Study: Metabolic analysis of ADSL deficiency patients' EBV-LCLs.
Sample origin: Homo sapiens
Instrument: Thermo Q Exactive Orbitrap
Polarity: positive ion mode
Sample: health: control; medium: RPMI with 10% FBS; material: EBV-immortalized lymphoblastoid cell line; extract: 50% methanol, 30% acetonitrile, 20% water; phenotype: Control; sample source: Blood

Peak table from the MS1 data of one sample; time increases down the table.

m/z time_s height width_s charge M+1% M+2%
438.842 744 5.6e5 34 - - -
218.984 744 4.6e5 71 - - -
460.824 744 3.9e5 24 - - -
436.879 744 1.2e5 53 - - -
534.856 744 1.0e5 10 - - -
709.792 744 1.0e5 16 - - -
223.169 744 8.5e4 15 - - -
142.948 745 9.2e5 192 - - -
766.621 745 1.4e5 15 - - -
215.023 745 1.2e5 34 - - -
112.039 745 9.0e4 73 - - -
156.066 745 9.0e4 34 - - -
482.806 745 8.2e4 21 - - -
143.118 746 2.8e5 145 - - -
110.060 746 1.6e5 272 - - -
139.050 746 1.5e5 96 - - -
179.107 746 1.1e5 44 - - -
262.144 746 8.2e4 29 - - -
167.082 748 1.4e5 288 - - -
84.044 748 9.0e4 10 - - -
104.117 749 7.0e5 7 - - -
104.096 749 6.8e5 11 - - -
705.796 749 3.4e5 28 - - -
618.575 749 3.0e5 5 - - -
104.099 749 2.6e5 15 - - -
212.105 749 2.6e5 13 - - -
104.079 749 2.4e5 11 - - -
665.038 749 2.3e5 10 - - -
766.700 749 1.8e5 16 - - -
206.102 749 1.5e5 59 - - -
567.063 749 1.5e5 10 - - -
216.123 749 1.5e5 90 - - -
205.109 749 1.2e5 71 - - -
225.148 749 1.1e5 15 - - -
251.175 749 1.1e5 166 - - -
766.932 749 1.1e5 14 - - -
295.166 749 8.6e4 69 - - -
223.096 749 8.3e4 11 - - -
589.044 750 5.2e5 9 - - -
618.449 750 4.9e5 16 - - -
202.107 750 2.1e5 73 - - -
391.284 750 2.1e5 380 - - -
250.988 750 1.7e5 57 - - -
141.066 750 1.6e5 128 - - -
639.124 750 1.4e5 11 - - -
148.087 750 1.4e5 68 - - -
611.025 750 1.3e5 10 - - -
244.118 750 1.3e5 112 - - -
208.119 750 8.7e4 52 - - -
172.133 750 8.4e4 85 - - -
705.939 751 7.4e5 23 - - -
706.512 751 3.7e5 23 - - -
823.762 751 2.3e5 19 - - -
706.655 751 2.1e5 24 - - -
720.080 751 2.0e5 6 - - -
193.134 751 1.6e5 65 - - -
116.107 751 8.7e4 21 - - -
222.097 751 8.2e4 37 - - -
240.925 753 4.0e5 61 - - -
712.079 753 2.1e5 11 - - -
273.037 753 1.5e5 10 - - -
706.797 753 1.4e5 20 - - -
212.065 753 1.4e5 15 - - -
268.154 753 9.9e4 26 - - -
288.253 753 9.8e4 65 - - -
617.823 754 1.0e6 23 2 57 -
618.199 754 9.5e5 24 - - -
291.130 754 7.4e5 9 1 11 -
706.369 754 6.9e5 21 - - -
154.086 754 1.2e5 265 - - -
180.102 754 1.1e5 111 - - -
181.122 754 9.5e4 86 - - -
96.044 754 8.2e4 45 - - -
617.697 755 4.5e5 18 - - -
212.106 755 2.1e5 19 - - -
720.222 755 1.5e5 14 - - -
218.102 755 1.2e5 193 - - -
232.118 755 1.1e5 105 - - -
177.051 755 1.0e5 8 - - -
182.081 755 9.8e4 117 - - -
534.855 755 8.2e4 15 - - -
823.595 757 2.5e5 26 2 58 -
134.045 757 1.3e5 15 - - -
186.016 757 1.2e5 9 - - -
190.050 757 1.2e5 371 - - -
823.261 757 8.6e4 11 - - -
117.091 757 8.4e4 14 - - -
152.057 758 1.2e5 11 - - -
706.082 759 1.1e6 23 - - -
706.226 759 7.2e5 28 - - -
364.065 759 4.4e5 10 - - -
98.984 759 3.8e5 21 - - -
332.185 759 2.3e5 389 - - -
338.902 759 2.1e5 55 - - -
458.861 759 1.6e5 29 - - -
478.835 759 1.2e5 31 - - -
556.838 759 1.1e5 24 - - -
706.941 759 1.0e5 14 - - -
208.128 759 9.1e4 26 - - -
190.957 759 8.9e4 18 - - -
